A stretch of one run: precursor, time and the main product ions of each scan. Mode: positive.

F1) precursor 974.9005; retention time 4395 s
++++ (> 50 %): 974.9021
+++ (20–50 %): 676.6570 702.6469
++ (5–20 %): 577.6774 578.6538 591.5769 592.5831 662.6455 674.6696 675.6747 688.7001 690.6744 701.6978 958.9119
+ (≤ 5 %): 563.5165 564.5850 589.6102 590.6331 606.5697 647.7665 648.6450 661.6365 673.6202 687.7230 689.6678 704.8163 716.7495 957.9955

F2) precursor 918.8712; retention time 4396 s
++++ (> 50 %): 903.0342
+++ (20–50 %): 591.6914 607.4025 667.4332 715.6061 860.0349 861.7552
++ (5–20 %): 266.9627 493.7131 580.5093 605.4998 606.6077 620.7905 637.7452 649.6622 660.6420 663.6331 776.9358 805.6995 807.9814 863.4832 869.5289 873.8141 877.8015 885.1584 890.6387 901.0570 902.0259

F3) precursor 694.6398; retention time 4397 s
++++ (> 50 %): 184.0699
+++ (20–50 %): 120.9485 173.1955 246.0111 259.8045 328.0571 371.7459 375.3522 540.6628 669.1541 691.8083 691.8687
++ (5–20 %): 131.9245

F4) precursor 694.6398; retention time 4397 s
++++ (> 50 %): 634.4716 677.9865
+++ (20–50 %): 405.2726 438.3965 531.4810 568.6506 608.6898 613.7749 638.5267 652.3731 666.5942 668.7626
++ (5–20 %): 184.0117 200.1560 246.0049 315.1893 398.0931 437.3154 506.3965 510.1114 570.4920 573.4370 635.3004 636.5975 662.8657 676.5491

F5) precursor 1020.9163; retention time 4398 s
++++ (> 50 %): 1003.9110
+++ (20–50 %): 673.6823
++ (5–20 %): 663.7543 721.6876 737.7034 1002.8839
+ (≤ 5 %): 369.3892 626.0485 637.5964 651.5416 653.7454 654.6586 671.7032 674.3345 709.6323 721.0120 733.7396 735.6056 738.7253 740.6519 747.7061 763.8304 960.9261 961.6837 984.9420 1004.9841

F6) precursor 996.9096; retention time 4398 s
++++ (> 50 %): 184.0692 315.2639 745.4967
+++ (20–50 %): 98.9909 109.0995 123.1145 163.0710 178.0005 219.1758 222.1273 285.7155 357.0544 499.8483 524.7487 624.0927 680.3408 886.6940 888.7106 911.4814 920.6151 965.3748

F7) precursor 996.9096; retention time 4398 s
++++ (> 50 %): 979.8470
++ (5–20 %): 647.7016 648.6890 649.7617 674.7970 675.7424 978.4948
+ (≤ 5 %): 612.6110 613.7852 635.4446 710.5851 737.8440 909.2159 936.8369 937.8842 939.1764 940.1863 950.1805 953.3658

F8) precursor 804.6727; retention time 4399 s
++++ (> 50 %): 551.5924 760.2758 781.7173 786.7736
+++ (20–50 %): 464.3752 538.1513 573.1859 589.7236 635.6526 650.5701 693.2362 746.5934 755.4427 779.1740 784.1635
++ (5–20 %): 184.0627 284.1944 714.2959

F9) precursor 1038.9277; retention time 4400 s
++++ (> 50 %): 1021.8876
++ (5–20 %): 451.9078 594.2562 663.6706 689.8269 715.9779 737.2861 739.7861 787.5596 789.2639 846.8793 924.9003 926.9540 978.9814 981.4033 993.1404 994.1648 996.2087 997.1246 1002.8717 1022.7921
+ (≤ 5 %): 315.2951 328.9509 625.6757 691.6874 834.5768 925.9808 1007.2335

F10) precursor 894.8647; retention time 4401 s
++++ (> 50 %): 184.0704
++ (5–20 %): 154.9072 287.1836 318.2927 364.4491 563.4840 645.5753 790.9559
+ (≤ 5 %): 92.1283 244.7418 338.3583 450.8281 742.9132

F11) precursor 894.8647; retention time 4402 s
++++ (> 50 %): 621.6558 877.7483
+++ (20–50 %): 620.6635 894.8781
++ (5–20 %): 538.5053 567.6315 593.7002 594.5393 595.5914 597.5874 599.6648 619.6846 635.6317 835.7235 876.1869
+ (≤ 5 %): 509.5361 539.7432 564.6337 565.6058 566.5192 578.4462 592.7171 607.5648 649.6956 663.6869 711.6942 815.1917 834.2856

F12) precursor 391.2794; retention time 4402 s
++++ (> 50 %): 149.0022 279.0427
+++ (20–50 %): 113.0758 261.0436 331.2914 373.2866
++ (5–20 %): 167.0873 265.0375 293.1484 305.1878 306.2044 348.2433 355.2473 359.1764 371.8468 374.3116
+ (≤ 5 %): 134.9640 155.1910 161.1017 193.1768 209.1322 251.0326 263.2479 286.1367 291.0691 317.2944 345.8666 356.2353

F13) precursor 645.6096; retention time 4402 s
++++ (> 50 %): 97.0999 111.1153
+++ (20–50 %): 95.0843 109.0997
++ (5–20 %): 121.0994 123.1152 125.1307 135.1149 137.1304 149.1302 265.2475 645.6105
+ (≤ 5 %): 93.0687 107.0839 151.1460 163.1456 165.1619 247.2380 345.3434 363.3558

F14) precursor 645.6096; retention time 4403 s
++++ (> 50 %): 345.3520 363.3318
+++ (20–50 %): 307.2932 389.4790 391.4756 627.8195
++ (5–20 %): 135.0211 149.1955 164.9699 177.1968 183.2198 191.1156 247.1846 279.3136 293.3499 323.3504 335.3664 373.4331 417.2591 589.5353 628.5630
+ (≤ 5 %): 151.1717 163.2094 205.1779 237.1865 263.3132 265.2089 636.0825

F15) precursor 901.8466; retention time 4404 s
++++ (> 50 %): 97.0999 111.1154 184.0705 257.2438
+++ (20–50 %): 95.0844 109.0999 121.0994 123.1155 135.1148 901.8334
++ (5–20 %): 93.0687 107.0845 125.0949 125.1307 137.1300 139.1098 149.1302 153.1252 163.1451 167.1403 177.1612 185.0744 229.2125 239.2329 247.2382 265.2488 619.5968 645.6029

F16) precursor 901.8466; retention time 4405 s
++++ (> 50 %): 619.6448 645.6361
+++ (20–50 %): 673.7512
++ (5–20 %): 321.2648 377.3914 563.6679 577.5478 591.5250 605.7025 617.7207 631.6684 659.7075 827.4052 883.9539
+ (≤ 5 %): 477.5366 505.4718 537.5581 549.5746 561.5851 565.4994 567.6340 593.6501 603.6736 616.6299 647.5833 828.0900 877.6613 882.9644

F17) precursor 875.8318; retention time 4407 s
++++ (> 50 %): 619.6805
+++ (20–50 %): 647.7589
++ (5–20 %): 537.6617 551.5582 563.7192 565.4784 591.6141 593.6348 605.5613 618.5752 792.7314 853.1794 858.8589
+ (≤ 5 %): 229.2920 257.2532 467.2343 492.5231 523.7123 602.3304 694.3800 783.6560 797.6482 816.7266 836.8311 839.2286

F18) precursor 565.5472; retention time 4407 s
++++ (> 50 %): 281.2761 291.3259 297.3359 309.2830
+++ (20–50 %): 141.1285 155.0125 253.2508 547.3203 548.5388
++ (5–20 %): 127.1371 151.1891 169.0955 183.1702 197.2389 225.1012 239.1635 257.2482 265.0457 337.3563 355.1461 431.3110 454.9870 505.3185 509.3916 519.3698 521.3168 529.4844 549.4218

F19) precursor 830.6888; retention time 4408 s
++++ (> 50 %): 184.0795 812.8392
+++ (20–50 %): 311.2128 536.1571 579.4650 597.7533 662.3091 725.7729 732.6235 818.6558
++ (5–20 %): 262.1460 296.1329 319.3589 339.1191 504.5213 511.3483 575.5101 644.8162 648.6321 695.4858 715.4089 788.7299 795.5830 796.7875 798.0895 814.8043

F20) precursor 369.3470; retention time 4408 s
++++ (> 50 %): 147.1147 369.3463
+++ (20–50 %): 95.0843 109.0997 135.1149 149.1303 161.1302 175.1455
++ (5–20 %): 97.1000 105.0684 107.0841 119.0840 121.0995 123.1152 133.0993 163.1459 189.1609 201.1606 203.1763 215.1762 229.1915 233.2231 243.2072 257.2221 259.2381 273.2538 287.2689 327.0731

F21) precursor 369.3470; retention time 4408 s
++++ (> 50 %): 135.0282 161.0812 203.0939 233.1354 243.1488 257.1974 259.1903 287.2127
+++ (20–50 %): 147.1347 149.0607 175.1546 189.1141 205.2046 215.1021 217.2273 219.1518 229.1172 247.2630 273.1725 285.2384 313.3013 351.2108
++ (5–20 %): 163.1146 179.1490 201.1219 245.2416 271.2746 327.0635

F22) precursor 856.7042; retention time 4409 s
++++ (> 50 %): 800.1095 838.2065 839.1727
+++ (20–50 %): 184.0853 774.0946 788.2682 796.0474 821.8081 823.0981 824.3842 839.8333
++ (5–20 %): 488.5407 517.2911 565.5015 576.9927 688.5332 726.1521 781.2439 796.9364 837.2223

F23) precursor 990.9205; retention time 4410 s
++++ (> 50 %): 690.6375 691.6404
+++ (20–50 %): 95.0844 97.0999 109.0996 265.2496 578.5148 579.5172 604.5287 689.6260 716.6542 717.6567
++ (5–20 %): 96.0876 111.1155 121.0993 123.1152 135.1151 266.2515 377.3729 378.3748 577.5067 603.5286 605.5345 606.5462 607.5455 662.6079 663.6061 688.6202

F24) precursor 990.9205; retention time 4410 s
++++ (> 50 %): 690.6856 691.6876
+++ (20–50 %): 577.5679 578.5465 579.5520 604.6223 605.5980 606.6145 689.6963 716.7292 717.7158 973.9569
++ (5–20 %): 603.6866 607.6399 662.6700 663.7434 688.6996 715.7172 718.7289 973.0333
+ (≤ 5 %): 576.4971 580.7361 634.7650 635.6538 661.7106 687.7192 719.7722 955.9766

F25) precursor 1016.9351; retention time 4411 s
++++ (> 50 %): 604.5296 716.6523 717.6572
+++ (20–50 %): 95.0844 97.1000 109.0998 605.5323 715.6470
++ (5–20 %): 96.0876 110.1034 111.1155 121.0994 123.1153 135.1148 137.1307 149.1302 247.2392 265.2484 266.2524 377.3727 378.3764 603.5254 632.5616 633.5657 688.6224 689.6273 719.6679 743.6718

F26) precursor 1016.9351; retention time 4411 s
++++ (> 50 %): 604.5277 716.7966 717.6975 999.9554
+++ (20–50 %): 603.5715 605.5676 632.7131 715.8126 998.8666
++ (5–20 %): 606.6021 631.6066 633.7112 687.6653 688.7626 689.7737 690.8057 714.7148 718.7351 719.7986 743.8035
+ (≤ 5 %): 607.5970 630.6305 660.7404 713.8652 742.8315 744.7769 745.7559 981.9705

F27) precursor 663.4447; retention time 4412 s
++++ (> 50 %): 607.4057
++ (5–20 %): 551.3323

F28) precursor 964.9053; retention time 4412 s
++++ (> 50 %): 95.0843 109.0997
+++ (20–50 %): 96.0876 97.1000 111.1153 121.0996 123.1152 135.1149 578.5145 579.5164 665.6252 691.6406
++ (5–20 %): 93.0687 98.1032 107.0840 110.1031 122.1028 124.1184 125.1309 137.1303 149.1301 239.2335 265.2492 266.2520 577.5121 663.6137 664.6218 690.6378

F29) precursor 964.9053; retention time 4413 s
++++ (> 50 %): 578.5336 579.5546 664.6689 665.6548 690.7109 691.6587
+++ (20–50 %): 577.6056 663.6825 948.0345
++ (5–20 %): 550.7035 551.4728 553.6040 580.5836 581.6776 606.6421 607.5759 637.7029 662.6981 689.8588 693.7118 719.8201
+ (≤ 5 %): 549.4314 552.5465 636.6576 661.8351 692.6731 925.0856 946.9950

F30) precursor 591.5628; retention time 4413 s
++++ (> 50 %): 591.5651
+++ (20–50 %): 97.0999
++ (5–20 %): 95.0844 99.1155 109.0999 111.1154 121.0994 123.1151 133.0837 135.1152 137.1308 265.2487 292.2306 323.2891 430.9476 431.9512
+ (≤ 5 %): 125.1306 149.1317 163.1460 165.1612 177.1112 291.2292 312.9962 441.8923 447.6639 450.5208 488.9472 508.0024

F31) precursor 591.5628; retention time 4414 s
++++ (> 50 %): 574.3942
+++ (20–50 %): 573.4447
++ (5–20 %): 253.2679 265.2116 289.2502 307.3108 309.2974 448.3521 531.4343 532.2474 533.1316
+ (≤ 5 %): 151.1392 225.2766 270.3049 281.3134 335.4013 337.2747 353.1511 363.4091 380.4371 515.4605 517.5268 530.2720 533.8358 538.3842 564.3369 575.1819 583.0690

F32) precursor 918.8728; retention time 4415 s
++++ (> 50 %): 402.6875 518.5142 627.2783 628.2593 647.7711 662.5593 688.2654 782.5415 859.0266 884.1315 901.0704
+++ (20–50 %): 526.8181 578.6908 672.5137 708.4368 746.8685 819.6151 856.5924 866.3684 902.0205
++ (5–20 %): 371.2499 447.4628 589.0103 633.4207 757.4432 775.6215 874.9016 899.6548

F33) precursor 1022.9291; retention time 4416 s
++++ (> 50 %): 1005.8929
+++ (20–50 %): 673.7607 676.7029 677.7769
++ (5–20 %): 675.7062 723.8020 737.7354 738.6995 739.7097
+ (≤ 5 %): 639.5989 641.6105 735.7667 736.6927 763.6927 765.6986 962.5667 987.8074 1004.1055 1006.7401

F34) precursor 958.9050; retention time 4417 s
++++ (> 50 %): 659.7693 941.9135
+++ (20–50 %): 575.6976 603.6741 631.6631 685.6012 687.7063 898.9227 940.9480
++ (5–20 %): 492.4945 562.6733 569.4890 574.7781 577.6417 593.2529 675.5154 688.7449 706.1029 814.5399 826.9182 828.4164 835.8525 846.0142 846.9661 869.5725 914.8925 923.8376 930.8925

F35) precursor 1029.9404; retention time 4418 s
++++ (> 50 %): 618.7087 729.7145 730.7618 1013.0933
+++ (20–50 %): 604.6654 617.6127 631.6292 632.5976 646.6094 701.7871 702.7168 715.7815 716.6891 1011.9413
++ (5–20 %): 603.6811 645.6667 660.6242 661.7541 687.9601 688.7258 714.7283 727.8585 728.7627 731.5576 744.7412 970.1582 995.0751 1010.9998

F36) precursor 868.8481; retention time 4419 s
++++ (> 50 %): 184.0704

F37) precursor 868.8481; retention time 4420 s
++++ (> 50 %): 809.8409 850.9274
+++ (20–50 %): 184.0440 364.0954 525.6168 565.6306 698.1954 734.7346 790.4891 808.8066 854.6018 860.8734
++ (5–20 %): 490.6826 551.3929 564.5322 570.3587 585.6140 586.6240 587.8049 595.7671 612.3102 660.2833 756.8351 758.3020 835.1400 840.3334 847.7604 851.8768

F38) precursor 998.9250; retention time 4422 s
++++ (> 50 %): 981.9517
+++ (20–50 %): 981.0146
++ (5–20 %): 631.6109 647.7377 648.7271 649.6862 671.7964 699.8065 715.7098 938.9076 980.0743 982.7844
+ (≤ 5 %): 351.3125 614.8018 628.5868 652.3254 671.1454 695.8031 724.6942 725.8658 741.7721 759.9376 760.9302 940.1443 952.1129 962.5255 967.1968

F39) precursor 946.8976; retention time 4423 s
++++ (> 50 %): 946.9009
+++ (20–50 %): 928.8828 929.8376
++ (5–20 %): 341.3369 514.3401 647.6301 661.6594 675.5266 695.6191 804.8871 886.7113 904.8474 910.1251 911.0500 922.6174
+ (≤ 5 %): 233.0536 520.8128 551.5582 574.5803 576.5427 619.9315 672.3901 705.4276 763.8757 816.9340 845.1930 862.0286 937.4940

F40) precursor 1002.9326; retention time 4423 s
++++ (> 50 %): 704.6519
+++ (20–50 %): 95.0843 97.0999 109.0997 265.2484 591.5239 592.5295 606.5436 690.6369 702.6360 703.6497 730.6685
++ (5–20 %): 111.1153 121.0995 123.1150 135.1149 311.2328 577.5127 578.5127 604.5280 605.5444 617.5422 618.5446 676.6228 689.6353 716.6528 718.6695 729.6641

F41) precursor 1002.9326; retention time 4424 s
++++ (> 50 %): 704.7091
+++ (20–50 %): 591.6133 592.5684 618.6063 689.7440 690.7028 702.6984 703.7162 716.8295 730.7925 987.0691
++ (5–20 %): 577.6066 578.6611 589.5453 603.5686 604.5771 605.5652 606.6080 617.6128 619.6276 620.7142 675.6056 676.6495 701.7057 715.8691 718.7761 729.7057 985.8999

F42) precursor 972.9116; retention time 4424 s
++++ (> 50 %): 184.0699
+++ (20–50 %): 95.9207 97.1001 105.1039 168.8152 217.2385 262.2095 431.1294 593.4601 735.3218 917.9523 955.5041

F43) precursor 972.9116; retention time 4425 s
++++ (> 50 %): 673.6657 955.9327
+++ (20–50 %): 955.1001
++ (5–20 %): 563.5741 687.7399 699.7511 728.9011 861.8645 884.9158 937.2561 938.1194
+ (≤ 5 %): 526.2716 589.5933 629.6743 675.7185 683.7894 690.6395 692.0825 715.8572 716.4646 746.5516 789.7201 887.9032 914.2085 927.9594 931.0181 954.0750 963.9271

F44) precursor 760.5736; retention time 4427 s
++++ (> 50 %): 183.9921
++ (5–20 %): 505.2931 547.4130 742.7328 743.7040
+ (≤ 5 %): 281.0121 282.1102 283.0172 357.1122 431.1623 503.2099 504.2180 619.6951 700.7672 741.9491

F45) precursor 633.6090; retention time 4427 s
++++ (> 50 %): 95.0843 97.0999 109.0997 111.1153
+++ (20–50 %): 123.1152 135.1149
++ (5–20 %): 107.0838 121.0992 125.1306 137.1307 149.1302 151.1461 163.1457 165.1603 239.2325 247.2377 264.2633 265.2652 293.2819 321.3104 329.0040 353.0392 463.0805 468.9500
+ (≤ 5 %): 184.0732 376.4378 388.1211 414.4506

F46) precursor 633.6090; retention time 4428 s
++++ (> 50 %): 615.5295
+++ (20–50 %): 264.2823 269.1220 293.2789 332.2866 363.2109 369.2890 373.3387 391.2938 405.6763 537.4324 577.7203 587.5196 589.7225
++ (5–20 %): 169.0983 179.2009 239.2789 325.2466 335.3918 477.1793 527.8832 559.5926 573.5330 574.9598 597.6066 601.3678 613.9980 616.7761

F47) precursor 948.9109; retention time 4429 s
++++ (> 50 %): 675.7739 931.9346
+++ (20–50 %): 674.6976
++ (5–20 %): 563.6731 564.8956 565.6737 620.6932 647.7567 648.7681 649.6777 661.5132 663.7679 673.7218 890.1102 930.6702
+ (≤ 5 %): 578.7377 579.6700 593.7366 621.9236 630.5200 637.5464 664.5685 677.6743 689.7328 703.9385 889.0278 891.0990

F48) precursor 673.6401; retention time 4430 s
++++ (> 50 %): 97.1000 111.1154
+++ (20–50 %): 95.0844 109.0998
++ (5–20 %): 121.0995 123.1152 125.1307 135.1149 265.2485 673.6401
+ (≤ 5 %): 93.0687 107.0842 137.1306 149.1303 151.1459 163.1459 165.1612 247.2377 323.2899 391.3875

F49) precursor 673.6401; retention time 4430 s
++++ (> 50 %): 373.4257 391.4110
+++ (20–50 %): 655.7100
++ (5–20 %): 163.0167 219.1629 289.1395 291.2781 307.3494 323.3437 333.4109 349.3645
+ (≤ 5 %): 169.1578 193.1313 223.0470 247.2728 275.2348 290.2013 321.3324 363.3920 389.3735 392.3627 405.3781 417.4302 459.5388 613.3388 631.7116 637.3298 656.6223

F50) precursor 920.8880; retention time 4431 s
++++ (> 50 %): 453.4370 887.1041 902.9779 903.8173 904.6105 906.2236
+++ (20–50 %): 189.1959 342.1147 343.3341 351.2986 492.5830 503.1666 591.4319 601.5441 669.2406 690.7179 697.6912 765.8677 824.7063 837.4832 862.7939 865.8535 886.1814 889.5894 891.1230 895.7496 905.4667
++ (5–20 %): 687.8485

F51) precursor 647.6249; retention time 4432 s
++++ (> 50 %): 97.1000
+++ (20–50 %): 95.0844 109.0998 111.1154
++ (5–20 %): 121.0995 123.1153 125.1307
+ (≤ 5 %): 93.0688 107.0843 135.1149 137.1305 149.1306 151.1460 297.2758

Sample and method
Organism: Homo sapiens
Acquired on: LTQ Orbitrap Velos
Treatment: pandemic H1N1 influenza virus (Cal04)
Time: 7 h
Extract: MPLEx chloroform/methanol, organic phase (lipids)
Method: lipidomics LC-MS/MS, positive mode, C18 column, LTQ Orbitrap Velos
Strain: Calu-3
Material: cultured lung cells, lipid extract
Data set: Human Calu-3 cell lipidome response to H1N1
